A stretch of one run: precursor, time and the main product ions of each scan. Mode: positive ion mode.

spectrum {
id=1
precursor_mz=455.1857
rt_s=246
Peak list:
  84.8810 / 75
  99.0503 / 100
  207.0923 / 68
  235.1012 / 71
  281.1230 / 58
  307.1266 / 80
  312.2507 / 78
  323.2020 / 71
  351.0684 / 59
  399.2743 / 59
  417.0988 / 64
  423.9802 / 58
  435.2669 / 75
  438.9787 / 58
  439.2748 / 61
  442.7607 / 64
  452.2676 / 64
  452.3098 / 75
}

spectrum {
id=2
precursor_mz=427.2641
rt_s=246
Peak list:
  100.0352 / 38
  133.0311 / 32
  175.8860 / 32
  181.0842 / 28
  189.0166 / 23
  194.0961 / 29
  237.1136 / 38
  293.9060 / 30
  308.6772 / 29
  339.1961 / 36
  341.9803 / 30
  349.3365 / 25
  400.4553 / 34
  409.2469 / 31
  424.2667 / 28
  425.2499 / 32
  425.2869 / 60
  427.2693 / 100
}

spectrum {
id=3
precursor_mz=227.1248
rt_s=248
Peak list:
  113.8980 / 23
  117.0914 / 19
  135.1173 / 18
  144.0034 / 17
  148.9704 / 24
  151.0424 / 17
  157.1222 / 21
  160.9675 / 19
  173.1488 / 19
  183.0473 / 5
  192.1075 / 23
  195.0455 / 11
  206.9361 / 19
  210.2635 / 19
  211.1331 / 22
  225.1055 / 7
  225.1353 / 25
  227.1214 / 100
}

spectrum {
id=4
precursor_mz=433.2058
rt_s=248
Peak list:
  98.0170 / 18
  99.0403 / 16
  110.1069 / 15
  134.1652 / 19
  155.1104 / 17
  202.1131 / 16
  226.9457 / 16
  257.1368 / 15
  293.1864 / 17
  293.2154 / 29
  294.2145 / 24
  299.0429 / 15
  311.2242 / 29
  319.2246 / 16
  413.2461 / 15
  423.7137 / 21
  430.2095 / 16
  433.2069 / 100
}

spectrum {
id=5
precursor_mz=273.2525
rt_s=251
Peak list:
  101.9876 / 17
  163.1440 / 18
  165.0767 / 18
  187.0081 / 19
  212.1408 / 21
  212.1997 / 100
  213.2019 / 42
  214.2070 / 20
  226.1998 / 22
  226.2209 / 19
  227.2187 / 19
  230.2197 / 22
  231.9564 / 16
  253.1440 / 16
  254.1488 / 16
  258.1017 / 19
  263.1430 / 18
  273.2526 / 95
}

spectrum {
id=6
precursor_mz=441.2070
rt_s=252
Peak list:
  158.1019 / 13
  164.9234 / 21
  166.0884 / 14
  173.0993 / 23
  211.0755 / 13
  214.1255 / 17
  216.9277 / 13
  257.2201 / 13
  282.2891 / 15
  287.2094 / 16
  376.3019 / 15
  395.2719 / 20
  407.2722 / 13
  424.2552 / 14
  438.2872 / 16
  439.1584 / 13
  439.2474 / 17
  441.2127 / 100
}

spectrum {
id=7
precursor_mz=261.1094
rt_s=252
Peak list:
  93.0682 / 15
  122.1063 / 19
  131.0826 / 12
  179.1078 / 5
  183.0717 / 20
  200.0700 / 20
  259.1234 / 17
  261.1093 / 100
}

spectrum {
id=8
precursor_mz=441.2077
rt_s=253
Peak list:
  140.9580 / 7
  155.0933 / 10
  181.1246 / 9
  183.8428 / 8
  231.1420 / 10
  277.2260 / 8
  288.8714 / 10
  355.1380 / 10
  355.1830 / 8
  360.2346 / 9
  370.1041 / 12
  398.7700 / 9
  425.1743 / 7
  428.2289 / 8
  435.0807 / 8
  439.2588 / 10
  439.2959 / 10
  441.2070 / 100
}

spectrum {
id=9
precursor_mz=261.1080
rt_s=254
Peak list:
  110.0714 / 10
  160.1104 / 15
  166.1219 / 14
  179.8679 / 11
  197.1138 / 15
  203.0682 / 15
  245.1491 / 46
  246.1662 / 14
  258.9981 / 7
  259.0814 / 14
  259.1070 / 15
  259.2072 / 12
  261.1097 / 100
}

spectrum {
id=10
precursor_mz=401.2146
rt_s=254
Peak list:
  109.0942 / 27
  125.0957 / 38
  134.8349 / 40
  193.0912 / 24
  196.1259 / 27
  211.1277 / 31
  228.1170 / 32
  263.9673 / 23
  340.2595 / 55
  361.0397 / 40
  368.2532 / 31
  381.8706 / 26
  384.1922 / 30
  385.0744 / 24
  385.2345 / 37
  399.2085 / 65
  399.2987 / 28
  401.2115 / 100
}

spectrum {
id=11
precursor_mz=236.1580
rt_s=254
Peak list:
  166.9952 / 72
  173.0758 / 94
  178.1025 / 79
  203.2128 / 100
  229.0227 / 79
}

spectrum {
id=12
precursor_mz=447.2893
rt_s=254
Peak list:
  109.0609 / 28
  131.0690 / 25
  195.1015 / 26
  245.1368 / 32
  296.0840 / 32
  309.1779 / 23
  327.0820 / 28
  333.1717 / 27
  342.9127 / 22
  378.9011 / 29
  388.0170 / 22
  397.2611 / 27
  433.1649 / 32
  433.2809 / 24
  444.2913 / 26
  445.2178 / 27
  445.2635 / 44
  447.2947 / 100
}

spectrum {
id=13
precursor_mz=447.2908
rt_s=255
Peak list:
  104.9862 / 41
  120.9981 / 36
  134.0410 / 33
  177.1157 / 34
  214.1693 / 39
  223.1095 / 63
  234.9276 / 36
  235.0893 / 38
  239.0916 / 33
  277.2159 / 32
  309.2162 / 37
  377.2020 / 34
  395.2443 / 42
  420.7084 / 42
  430.2782 / 35
  433.2048 / 73
  434.1999 / 33
  447.2948 / 100
}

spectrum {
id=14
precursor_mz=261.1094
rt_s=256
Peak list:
  92.8743 / 8
  160.1883 / 16
  162.9560 / 10
  166.0140 / 8
  174.8633 / 6
  199.0296 / 10
  199.1587 / 13
  239.7320 / 13
  245.1770 / 14
  259.1580 / 5
  261.1099 / 100
}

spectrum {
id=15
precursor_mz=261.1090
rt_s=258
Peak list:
  94.8875 / 8
  107.0476 / 12
  122.0994 / 10
  152.0223 / 7
  179.1074 / 11
  186.9480 / 9
  193.0270 / 16
  197.1161 / 20
  197.2139 / 17
  220.9411 / 8
  231.2049 / 10
  237.9507 / 9
  241.2069 / 11
  242.1196 / 14
  261.1094 / 100
}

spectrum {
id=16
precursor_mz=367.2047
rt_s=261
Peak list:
  153.0502 / 27
  175.9495 / 31
  225.0879 / 34
  232.2507 / 19
  273.1780 / 35
  277.2093 / 34
  305.1802 / 46
  307.1862 / 33
  308.2161 / 28
  326.1718 / 59
  337.9001 / 35
  343.7238 / 53
  349.1881 / 31
  350.6661 / 53
  364.2574 / 22
  365.1183 / 38
  365.1338 / 46
  365.1858 / 100
}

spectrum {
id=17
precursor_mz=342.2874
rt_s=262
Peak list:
  96.0643 / 26
  121.0966 / 23
  122.0667 / 19
  134.0663 / 17
  137.0463 / 25
  165.0691 / 18
  175.1478 / 21
  195.0291 / 18
  201.1326 / 19
  213.1161 / 19
  273.7044 / 21
  284.1614 / 19
  313.2717 / 18
  323.1271 / 22
  331.7307 / 26
  340.2602 / 18
  340.3079 / 21
  342.2909 / 100
}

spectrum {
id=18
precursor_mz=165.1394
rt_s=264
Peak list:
  96.0838 / 34
  105.0208 / 37
  109.1003 / 35
  121.1032 / 33
  138.1289 / 100
  139.1395 / 51
  152.0790 / 36
}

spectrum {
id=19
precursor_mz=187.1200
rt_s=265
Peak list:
  97.0637 / 20
  97.9915 / 15
  98.9731 / 14
  114.8453 / 12
  115.0374 / 15
  123.0759 / 17
  125.9883 / 13
  127.0937 / 16
  141.0879 / 16
  141.9616 / 15
  143.1069 / 14
  143.9486 / 13
  154.0663 / 11
  169.8622 / 11
  170.1191 / 14
  185.1024 / 15
  185.2162 / 18
  187.1205 / 100
}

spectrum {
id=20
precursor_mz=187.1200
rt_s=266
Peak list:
  95.0835 / 13
  97.1029 / 9
  116.9279 / 10
  120.0715 / 12
  121.0988 / 15
  143.9653 / 13
  145.1019 / 9
  152.9146 / 5
  175.0239 / 7
  185.1213 / 6
  187.1202 / 100
}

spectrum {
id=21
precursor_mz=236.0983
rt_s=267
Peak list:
  102.0157 / 92
  108.1337 / 97
  111.0842 / 97
  137.0951 / 72
  149.0531 / 82
  156.0613 / 62
  166.0652 / 95
  189.0358 / 31
  217.1504 / 100
  233.1219 / 69
  234.1471 / 69
}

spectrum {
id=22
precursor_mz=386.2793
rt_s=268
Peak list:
  120.0497 / 12
  136.0849 / 13
  146.0672 / 9
  161.0963 / 13
  182.0969 / 11
  192.0744 / 11
  205.1834 / 12
  207.1095 / 10
  223.1300 / 11
  229.7669 / 10
  261.1064 / 9
  274.1192 / 10
  311.2140 / 14
  337.1756 / 10
  351.7250 / 9
  383.3182 / 9
  384.2149 / 13
  386.2798 / 100
}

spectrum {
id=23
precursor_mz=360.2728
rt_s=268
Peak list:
  129.0735 / 30
  131.0483 / 23
  142.9330 / 23
  145.0467 / 19
  157.0898 / 23
  162.0628 / 20
  163.1084 / 21
  195.8748 / 26
  216.1045 / 34
  257.1751 / 27
  259.2027 / 31
  281.1463 / 34
  294.1312 / 25
  340.1975 / 26
  341.2298 / 21
  351.9041 / 34
  358.1857 / 25
  360.2703 / 100
}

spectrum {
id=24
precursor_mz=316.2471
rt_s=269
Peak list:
  128.1120 / 6
  137.1114 / 7
  144.1037 / 9
  154.0982 / 8
  222.1826 / 8
  231.1325 / 7
  252.1979 / 7
  257.1752 / 11
  258.0568 / 5
  258.1751 / 14
  261.1063 / 7
  278.2106 / 7
  296.2547 / 7
  296.2787 / 7
  300.2798 / 7
  314.2101 / 7
  314.2678 / 7
  316.2472 / 100
}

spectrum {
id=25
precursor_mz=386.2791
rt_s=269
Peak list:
  123.0382 / 27
  133.0747 / 19
  133.0977 / 25
  136.0830 / 26
  153.0598 / 27
  160.0874 / 21
  182.1006 / 50
  204.1527 / 20
  208.0184 / 22
  253.2167 / 20
  277.2122 / 23
  284.0706 / 21
  284.2551 / 25
  295.1868 / 28
  355.7077 / 23
  369.2310 / 19
  384.2734 / 20
  386.2785 / 100
}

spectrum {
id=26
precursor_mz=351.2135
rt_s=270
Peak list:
  92.8973 / 44
  149.1381 / 31
  213.0578 / 30
  233.1096 / 37
  236.9664 / 30
  244.1309 / 40
  277.2122 / 28
  295.1732 / 38
  306.0114 / 27
  306.9242 / 41
  311.0981 / 27
  318.1800 / 25
  332.2635 / 26
  335.1904 / 32
  349.1618 / 44
  349.1965 / 37
  349.2769 / 38
  351.2130 / 100
}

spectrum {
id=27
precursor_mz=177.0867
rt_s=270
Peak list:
  117.0719 / 36
  119.0594 / 45
  121.0307 / 37
  134.0844 / 50
  151.0105 / 45
  156.9774 / 43
  158.9636 / 35
  159.0740 / 32
  175.0717 / 100
  175.1211 / 31
}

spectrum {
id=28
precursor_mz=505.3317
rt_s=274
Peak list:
  111.0442 / 6
  114.8472 / 5
  125.0553 / 6
  146.0887 / 7
  155.1003 / 8
  250.1694 / 5
  277.1390 / 6
  277.1788 / 5
  278.1572 / 5
  278.9112 / 7
  294.2298 / 5
  387.2047 / 8
  397.1211 / 6
  437.2326 / 6
  442.2619 / 5
  447.1936 / 7
  469.2311 / 5
  505.3360 / 100
}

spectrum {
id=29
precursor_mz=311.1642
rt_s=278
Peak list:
  95.0874 / 21
  98.0683 / 19
  133.1001 / 19
  148.1215 / 27
  178.1713 / 21
  197.1611 / 21
  237.1627 / 22
  243.2110 / 20
  246.2221 / 21
  248.2333 / 28
  251.1750 / 19
  278.2486 / 96
  294.8554 / 21
  295.0058 / 20
  309.1648 / 46
  309.2055 / 22
  309.2300 / 23
  311.1634 / 100
}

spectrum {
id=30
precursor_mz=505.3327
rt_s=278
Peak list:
  140.0708 / 13
  162.9661 / 10
  197.1248 / 11
  227.1228 / 9
  232.2202 / 9
  250.1666 / 9
  277.1494 / 10
  283.0921 / 9
  327.0924 / 9
  336.2591 / 9
  358.1558 / 11
  392.2543 / 9
  452.9791 / 11
  466.2876 / 10
  472.1508 / 9
  486.2888 / 11
  488.5034 / 14
  505.3353 / 100
}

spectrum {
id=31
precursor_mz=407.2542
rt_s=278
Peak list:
  111.0402 / 22
  121.0331 / 25
  129.0713 / 25
  139.0508 / 31
  161.0813 / 35
  223.1361 / 22
  245.2456 / 25
  251.1214 / 22
  262.9880 / 22
  284.2083 / 30
  336.2482 / 27
  345.1900 / 20
  360.8842 / 27
  371.1573 / 22
  379.1525 / 33
  387.2720 / 29
  405.1860 / 24
  407.2524 / 100
}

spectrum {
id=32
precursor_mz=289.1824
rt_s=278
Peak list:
  119.0835 / 20
  121.0988 / 21
  155.1402 / 34
  189.1613 / 28
  197.1527 / 21
  220.9681 / 35
  226.2059 / 26
  227.1348 / 17
  233.1948 / 20
  248.0243 / 16
  258.1945 / 34
  271.1744 / 100
  271.2239 / 16
  272.2082 / 25
  273.1679 / 20
  280.2095 / 18
  287.1451 / 20
  287.2733 / 25
}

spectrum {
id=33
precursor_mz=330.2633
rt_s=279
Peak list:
  144.1063 / 23
  147.1131 / 32
  182.9020 / 25
  222.9132 / 20
  234.8512 / 25
  253.1789 / 30
  255.1716 / 37
  260.1555 / 16
  269.1923 / 25
  272.1918 / 36
  285.1218 / 19
  290.1919 / 30
  311.1265 / 17
  311.2303 / 25
  320.6881 / 22
  328.1516 / 25
  328.2352 / 24
  330.2658 / 100
}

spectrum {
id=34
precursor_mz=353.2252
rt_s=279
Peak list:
  162.1161 / 40
  216.0052 / 26
  218.0870 / 26
  220.9977 / 21
  230.8151 / 20
  231.1387 / 34
  235.1014 / 22
  245.9724 / 20
  252.1033 / 22
  271.2207 / 33
  279.1544 / 23
  310.1407 / 27
  328.8370 / 37
  333.1605 / 22
  336.2227 / 26
  337.2417 / 41
  351.2164 / 37
  353.2265 / 100
}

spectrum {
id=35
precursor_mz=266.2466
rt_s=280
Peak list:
  107.0849 / 23
  133.0496 / 16
  145.8509 / 21
  163.0043 / 22
  177.0520 / 37
  183.0555 / 23
  195.1236 / 22
  198.1629 / 22
  201.1665 / 19
  210.9454 / 19
  221.1279 / 33
  232.1687 / 17
  234.2190 / 19
  238.2030 / 16
  247.2414 / 20
  248.2313 / 25
  250.1730 / 17
  266.2476 / 100
}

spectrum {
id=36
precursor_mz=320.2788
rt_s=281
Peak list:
  105.0719 / 42
  107.0478 / 43
  135.1192 / 37
  139.1067 / 46
  152.1380 / 35
  189.1618 / 52
  209.1080 / 41
  219.2054 / 40
  264.1384 / 40
  274.2173 / 92
  275.1948 / 37
  278.9350 / 46
  282.3024 / 50
  302.2709 / 100
  304.2628 / 33
  317.2012 / 38
  317.2544 / 41
  320.2804 / 76
}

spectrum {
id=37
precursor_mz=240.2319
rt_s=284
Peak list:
  95.0836 / 29
  107.0870 / 19
  107.9641 / 22
  109.0630 / 21
  110.1005 / 21
  141.0856 / 23
  151.0720 / 22
  194.1296 / 32
  196.1732 / 21
  198.1014 / 32
  200.1066 / 22
  215.1111 / 24
  217.0420 / 22
  223.1689 / 27
  223.2106 / 19
  238.1785 / 20
  240.2311 / 100
}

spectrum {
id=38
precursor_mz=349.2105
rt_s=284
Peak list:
  110.0713 / 19
  203.8857 / 24
  239.0762 / 20
  287.1284 / 16
  287.1848 / 21
  288.2154 / 28
  288.2390 / 18
  308.2650 / 20
  314.9084 / 20
  328.2708 / 22
  328.8624 / 19
  330.2969 / 18
  332.2748 / 22
  333.3932 / 19
  334.1895 / 21
  347.1232 / 22
  347.1751 / 19
  349.2072 / 100
}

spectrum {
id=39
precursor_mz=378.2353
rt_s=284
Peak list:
  109.0526 / 81
  127.0758 / 58
  147.1228 / 97
  149.0119 / 77
  152.8901 / 72
  166.0961 / 60
  186.0894 / 68
  199.0859 / 68
  212.0656 / 70
  241.8199 / 56
  267.1554 / 56
  289.1555 / 53
  295.1974 / 74
  311.1442 / 54
  335.2200 / 100
  339.1927 / 65
  359.2454 / 63
  362.8571 / 97
}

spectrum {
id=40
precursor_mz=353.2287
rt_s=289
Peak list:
  107.0869 / 15
  110.0661 / 9
  158.9689 / 10
  178.9944 / 13
  228.0146 / 12
  236.7339 / 10
  258.9851 / 13
  283.1659 / 9
  288.9253 / 9
  306.2415 / 10
  313.2013 / 10
  332.2131 / 9
  334.2597 / 9
  337.1431 / 12
  339.2265 / 10
  350.7592 / 10
  351.1715 / 10
  353.2293 / 100
}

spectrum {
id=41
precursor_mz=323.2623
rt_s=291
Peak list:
  132.0573 / 55
  138.1295 / 54
  139.1295 / 42
  163.0043 / 59
  176.0524 / 52
  190.1348 / 49
  193.1435 / 40
  226.1729 / 65
  235.1013 / 82
  262.2114 / 100
  263.2281 / 42
  264.2128 / 52
  265.1453 / 57
  278.1145 / 47
  283.2495 / 52
  287.1957 / 40
  290.3173 / 42
  307.0639 / 65
}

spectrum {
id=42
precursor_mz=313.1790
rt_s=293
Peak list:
  80.8966 / 6
  134.0524 / 5
  156.0813 / 7
  201.1101 / 6
  202.1166 / 5
  227.8674 / 6
  229.0827 / 6
  245.0800 / 6
  268.2201 / 5
  270.7752 / 6
  280.2636 / 15
  287.8877 / 5
  293.0742 / 5
  298.2746 / 5
  311.1808 / 11
  311.2213 / 9
  311.2740 / 5
  313.1821 / 100
}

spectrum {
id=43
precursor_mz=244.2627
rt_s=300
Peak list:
  103.0699 / 24
  109.1024 / 34
  117.0872 / 21
  135.0799 / 38
  180.1775 / 30
  187.1552 / 43
  190.1706 / 36
  201.1242 / 14
  208.1852 / 15
  220.8380 / 5
  229.1762 / 65
  231.0965 / 26
  242.2038 / 28
  244.2649 / 100
}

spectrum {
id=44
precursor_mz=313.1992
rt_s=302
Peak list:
  105.0719 / 21
  106.0658 / 16
  137.0789 / 19
  176.0604 / 17
  216.1106 / 24
  240.0959 / 19
  243.1340 / 16
  245.0775 / 19
  275.1916 / 13
  280.2707 / 17
  289.2807 / 15
  293.1799 / 14
  296.1710 / 15
  298.2813 / 24
  303.1357 / 15
  311.1336 / 15
  311.2678 / 17
  313.2014 / 100
}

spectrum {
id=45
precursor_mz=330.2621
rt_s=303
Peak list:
  98.9830 / 8
  100.9931 / 13
  104.0716 / 31
  122.0776 / 16
  150.0316 / 10
  150.1340 / 11
  210.2031 / 9
  224.2554 / 10
  230.0779 / 10
  257.8972 / 9
  264.8797 / 12
  274.1359 / 12
  281.1632 / 9
  287.2025 / 10
  295.2418 / 10
  312.2516 / 15
  316.2851 / 15
  330.2628 / 100
}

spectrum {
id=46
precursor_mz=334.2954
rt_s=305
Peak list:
  93.9767 / 20
  98.9810 / 16
  107.0828 / 13
  109.1045 / 13
  110.0733 / 15
  120.0476 / 16
  215.1460 / 12
  219.1140 / 16
  237.0707 / 15
  253.0015 / 14
  270.2742 / 13
  278.2194 / 17
  316.2864 / 16
  317.2720 / 16
  319.2141 / 16
  331.6871 / 13
  332.3156 / 15
  334.2960 / 100
}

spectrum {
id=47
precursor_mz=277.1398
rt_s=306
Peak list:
  86.0052 / 7
  88.0084 / 9
  157.0476 / 6
  171.1514 / 7
  173.8412 / 7
  174.7872 / 9
  190.7695 / 8
  192.8340 / 11
  207.0926 / 7
  236.0057 / 9
  243.2054 / 7
  252.7992 / 7
  253.2298 / 7
  254.1998 / 7
  256.1488 / 7
  258.9692 / 6
  275.1748 / 7
  277.1410 / 100
}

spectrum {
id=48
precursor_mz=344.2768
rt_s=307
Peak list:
  98.0565 / 22
  102.9305 / 16
  117.0744 / 12
  124.0095 / 24
  127.0803 / 17
  145.1020 / 15
  155.8477 / 14
  194.9347 / 9
  229.0724 / 16
  233.1920 / 17
  240.2348 / 10
  254.2411 / 8
  275.1619 / 14
  277.1331 / 14
  285.2079 / 27
  327.0172 / 15
  342.1869 / 16
  344.2765 / 100
}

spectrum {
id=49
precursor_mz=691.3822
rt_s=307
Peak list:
  130.1069 / 3
  218.9522 / 2
  256.1519 / 2
  327.1791 / 2
  349.1918 / 2
  351.2329 / 2
  369.1627 / 3
  373.2273 / 2
  377.3452 / 2
  425.2521 / 2
  440.2145 / 3
  450.2134 / 3
  470.3410 / 2
  547.2661 / 4
  636.1349 / 2
  670.0529 / 4
  687.8772 / 3
  691.3878 / 100
}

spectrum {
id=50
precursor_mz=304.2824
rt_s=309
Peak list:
  121.1030 / 26
  159.1092 / 19
  189.0137 / 19
  195.1010 / 17
  220.0250 / 20
  245.1518 / 16
  249.2259 / 19
  258.1237 / 23
  263.2007 / 17
  265.1482 / 17
  268.2700 / 21
  286.2686 / 31
  287.2157 / 22
  288.2148 / 25
  289.2226 / 19
  302.1725 / 18
  302.3091 / 21
  304.2806 / 100
}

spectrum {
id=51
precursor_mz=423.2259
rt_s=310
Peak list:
  102.8941 / 3
  130.0705 / 3
  131.1008 / 3
  171.1379 / 10
  182.0686 / 3
  196.1285 / 2
  197.2171 / 3
  241.1270 / 3
  324.0687 / 2
  386.9745 / 3
  387.4640 / 3
  393.2229 / 3
  403.2654 / 3
  420.2404 / 2
  420.7158 / 3
  421.2214 / 5
  421.2512 / 3
  423.2273 / 100
}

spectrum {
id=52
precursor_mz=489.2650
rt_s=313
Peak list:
  132.8523 / 9
  133.0841 / 9
  166.1475 / 9
  171.1436 / 12
  219.1093 / 9
  245.1398 / 8
  247.1320 / 10
  266.1057 / 8
  269.1696 / 10
  324.2731 / 9
  357.6930 / 10
  371.1538 / 9
  426.8378 / 11
  428.2288 / 9
  468.2283 / 9
  486.7546 / 9
  487.2878 / 9
  489.2650 / 100
}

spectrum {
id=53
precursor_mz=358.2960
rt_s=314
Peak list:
  115.0566 / 29
  233.2267 / 17
  245.0618 / 21
  245.1428 / 18
  247.1350 / 24
  250.8755 / 16
  251.2381 / 22
  265.1194 / 16
  278.1245 / 21
  288.1510 / 17
  290.1309 / 17
  299.2206 / 17
  311.1686 / 33
  341.2456 / 25
  355.1039 / 19
  356.2758 / 38
  356.7786 / 22
  358.2955 / 100
}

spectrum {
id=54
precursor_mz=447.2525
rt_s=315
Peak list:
  109.9856 / 6
  117.0678 / 10
  171.1278 / 10
  177.1129 / 9
  211.8366 / 12
  243.1369 / 16
  252.1886 / 10
  308.2264 / 11
  365.1960 / 9
  381.2468 / 11
  400.2494 / 14
  428.3067 / 12
  445.1865 / 20
  445.2375 / 15
  445.3864 / 6
  445.4243 / 6
  445.7439 / 13
  447.2559 / 100
}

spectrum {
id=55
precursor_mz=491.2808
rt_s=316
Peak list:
  100.0452 / 26
  136.9111 / 33
  165.1534 / 26
  172.1395 / 41
  173.0782 / 26
  199.1728 / 32
  262.9041 / 29
  277.1693 / 38
  308.9046 / 26
  332.2673 / 28
  333.1967 / 30
  401.2335 / 26
  423.0628 / 26
  466.2574 / 33
  473.3669 / 26
  480.2683 / 32
  489.2525 / 70
  489.7596 / 100
}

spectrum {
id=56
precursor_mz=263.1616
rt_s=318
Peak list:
  123.0846 / 62
  133.0495 / 60
  174.0063 / 80
  189.1645 / 45
  261.0228 / 100
  261.0998 / 67
  261.1289 / 44
  261.3123 / 16
}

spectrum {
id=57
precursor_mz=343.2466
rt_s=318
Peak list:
  109.1003 / 31
  117.0543 / 60
  121.1053 / 37
  129.0871 / 37
  152.8851 / 34
  155.1104 / 37
  191.1849 / 37
  209.1827 / 45
  227.2005 / 100
  233.1917 / 30
  277.2190 / 35
  305.1312 / 43
  305.1556 / 33
  326.2793 / 33
  341.1607 / 33
  341.2292 / 81
  341.2583 / 41
  343.2436 / 58
}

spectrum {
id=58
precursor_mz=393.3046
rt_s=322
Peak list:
  110.0683 / 24
  122.0270 / 14
  149.0360 / 16
  156.0801 / 15
  157.0848 / 17
  169.1210 / 20
  184.7774 / 23
  188.0464 / 19
  261.1642 / 15
  269.2737 / 18
  292.1717 / 14
  311.1262 / 18
  323.6529 / 18
  360.2113 / 17
  375.2713 / 16
  390.1992 / 19
  391.2435 / 16
  393.3015 / 100
}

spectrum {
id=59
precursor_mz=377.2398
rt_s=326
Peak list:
  110.9795 / 8
  139.0458 / 7
  143.0761 / 9
  151.0500 / 8
  201.1526 / 9
  205.1838 / 11
  225.0880 / 8
  227.0871 / 10
  263.0884 / 11
  299.1605 / 8
  319.1790 / 7
  319.8763 / 8
  329.2417 / 8
  331.2708 / 8
  360.2762 / 7
  361.1659 / 8
  375.2411 / 15
  377.2412 / 100
}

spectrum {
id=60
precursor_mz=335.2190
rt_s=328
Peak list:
  152.0596 / 12
  174.8978 / 6
  189.0909 / 16
  220.9447 / 14
  223.2078 / 9
  229.1553 / 10
  232.2236 / 9
  238.0497 / 12
  248.1250 / 14
  277.2194 / 13
  277.9158 / 11
  287.1725 / 9
  316.2275 / 11
  322.2336 / 4
  330.6843 / 11
  333.1682 / 6
  333.1971 / 20
  335.2190 / 100
}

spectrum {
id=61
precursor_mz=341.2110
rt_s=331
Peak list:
  111.0799 / 24
  140.0329 / 22
  176.1103 / 20
  189.9178 / 26
  259.3019 / 22
  263.2816 / 19
  273.1755 / 26
  280.0660 / 24
  299.1695 / 27
  308.2921 / 48
  314.9221 / 22
  324.3227 / 24
  325.2122 / 30
  326.3004 / 19
  332.1691 / 33
  339.2249 / 25
  339.3058 / 28
  341.2137 / 100
}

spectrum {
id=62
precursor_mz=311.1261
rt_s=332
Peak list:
  109.1043 / 15
  128.0579 / 16
  142.9398 / 24
  145.1041 / 11
  159.1243 / 13
  160.9523 / 11
  177.1578 / 14
  236.9878 / 13
  250.2419 / 11
  266.2481 / 11
  291.1926 / 11
  293.2033 / 11
  294.2846 / 14
  296.2261 / 18
  296.2991 / 15
  309.1631 / 16
  309.2113 / 13
  311.1249 / 100
}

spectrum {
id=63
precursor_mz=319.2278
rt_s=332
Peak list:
  109.1002 / 20
  153.1607 / 20
  203.9024 / 18
  231.7440 / 24
  249.1381 / 19
  256.2311 / 28
  258.1814 / 29
  277.2055 / 21
  280.9393 / 22
  283.2727 / 20
  286.7672 / 21
  301.2172 / 100
  302.2211 / 27
  303.2239 / 27
  305.1693 / 24
  316.3081 / 24
  317.3269 / 53
  319.2274 / 37
}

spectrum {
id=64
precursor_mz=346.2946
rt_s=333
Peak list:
  104.0676 / 34
  107.0765 / 30
  110.0168 / 29
  123.0470 / 32
  155.1053 / 28
  163.1566 / 23
  238.9650 / 23
  249.1412 / 24
  257.8041 / 25
  275.0722 / 24
  293.2067 / 24
  308.2959 / 31
  310.3156 / 29
  341.1227 / 46
  341.1538 / 34
  344.2473 / 34
  344.3145 / 27
  346.2938 / 100
}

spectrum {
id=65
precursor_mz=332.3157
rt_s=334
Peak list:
  119.0877 / 4
  120.9498 / 5
  125.1311 / 5
  203.1329 / 5
  242.7923 / 5
  259.7411 / 4
  269.2650 / 7
  275.9973 / 5
  296.2942 / 6
  305.1831 / 5
  313.2078 / 5
  313.2526 / 6
  314.3075 / 14
  315.3000 / 9
  322.8476 / 6
  326.1856 / 5
  330.1082 / 5
  332.3153 / 100
}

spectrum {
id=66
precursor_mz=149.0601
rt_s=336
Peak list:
  78.8369 / 37
  89.5630 / 25
  90.7271 / 33
  130.0114 / 44
  149.0580 / 100
}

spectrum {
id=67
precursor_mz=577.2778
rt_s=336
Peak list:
  94.1214 / 12
  142.9593 / 11
  152.1404 / 9
  154.9321 / 10
  211.0957 / 8
  265.1399 / 9
  289.1756 / 11
  300.3110 / 10
  310.6632 / 9
  310.8702 / 9
  311.1255 / 100
  312.1255 / 37
  313.1589 / 12
  329.1330 / 14
  337.1123 / 11
  445.1932 / 11
  534.3527 / 10
  573.6266 / 9
}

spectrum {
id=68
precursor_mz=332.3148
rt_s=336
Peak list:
  120.9543 / 12
  121.1054 / 18
  138.1248 / 14
  143.1116 / 12
  149.0556 / 15
  149.0726 / 21
  218.1928 / 14
  259.7832 / 15
  271.2764 / 14
  273.1791 / 14
  296.2994 / 13
  312.1876 / 18
  312.2705 / 13
  314.3139 / 21
  315.3134 / 17
  330.2964 / 24
  330.3160 / 18
  332.3147 / 100
}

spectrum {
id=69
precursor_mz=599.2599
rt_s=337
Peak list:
  142.9357 / 25
  241.1423 / 29
  283.2729 / 23
  293.2001 / 23
  311.1307 / 38
  312.1294 / 21
  329.1328 / 23
  339.2144 / 19
  355.2575 / 22
  553.1387 / 22
  564.3118 / 20
  586.5546 / 35
  587.3019 / 27
  589.2812 / 28
  595.8363 / 21
  596.7159 / 26
  597.3384 / 30
  599.2582 / 100
}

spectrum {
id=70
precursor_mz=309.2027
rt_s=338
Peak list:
  106.9509 / 8
  109.1460 / 8
  112.0786 / 6
  116.1286 / 7
  138.9118 / 7
  139.0338 / 6
  141.0736 / 6
  142.9389 / 25
  145.0611 / 8
  158.9814 / 8
  161.0256 / 7
  166.1191 / 6
  199.0800 / 7
  227.0697 / 9
  256.8306 / 7
  294.2131 / 6
  307.1891 / 5
  309.2028 / 100
}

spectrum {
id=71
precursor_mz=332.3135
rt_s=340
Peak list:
  100.0512 / 29
  104.0705 / 28
  106.0493 / 24
  119.0814 / 27
  122.0799 / 31
  137.0603 / 30
  163.1518 / 22
  173.1333 / 29
  218.0842 / 23
  248.1216 / 24
  259.2767 / 25
  268.2593 / 30
  287.0913 / 28
  314.2852 / 27
  314.3234 / 29
  330.1667 / 24
  330.2969 / 26
  332.3139 / 100
}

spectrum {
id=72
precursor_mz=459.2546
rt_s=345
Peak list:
  125.0623 / 3
  156.9454 / 4
  199.1055 / 3
  199.1736 / 4
  200.1742 / 4
  252.1161 / 3
  325.1339 / 4
  325.1590 / 3
  342.3304 / 3
  348.1735 / 4
  393.1285 / 3
  414.1778 / 3
  431.9023 / 3
  435.7119 / 3
  448.2729 / 4
  456.2556 / 3
  457.2807 / 3
  459.2561 / 100
}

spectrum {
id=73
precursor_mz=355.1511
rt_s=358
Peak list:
  91.0536 / 4
  105.0679 / 4
  134.1080 / 4
  135.0509 / 4
  137.1304 / 4
  210.8301 / 4
  238.8858 / 4
  255.1402 / 4
  261.1456 / 5
  291.2240 / 4
  296.2968 / 9
  313.1828 / 7
  313.2863 / 4
  336.3291 / 4
  353.1818 / 5
  353.2340 / 11
  353.3664 / 4
  355.1528 / 100
}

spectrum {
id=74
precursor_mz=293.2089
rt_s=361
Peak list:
  129.0893 / 10
  158.9626 / 11
  176.0205 / 10
  189.1534 / 9
  194.2097 / 11
  196.1283 / 7
  222.8120 / 12
  237.2177 / 8
  237.7544 / 6
  241.1978 / 9
  249.2167 / 7
  271.0959 / 8
  272.1587 / 15
  275.2010 / 10
  276.2024 / 10
  277.2089 / 8
  291.1855 / 31
  293.2062 / 100
}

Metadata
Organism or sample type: Homo sapiens
Acquired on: maXis
Preparation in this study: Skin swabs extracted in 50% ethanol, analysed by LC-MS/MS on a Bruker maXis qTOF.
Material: facial skin swab
Time: day 7
Title: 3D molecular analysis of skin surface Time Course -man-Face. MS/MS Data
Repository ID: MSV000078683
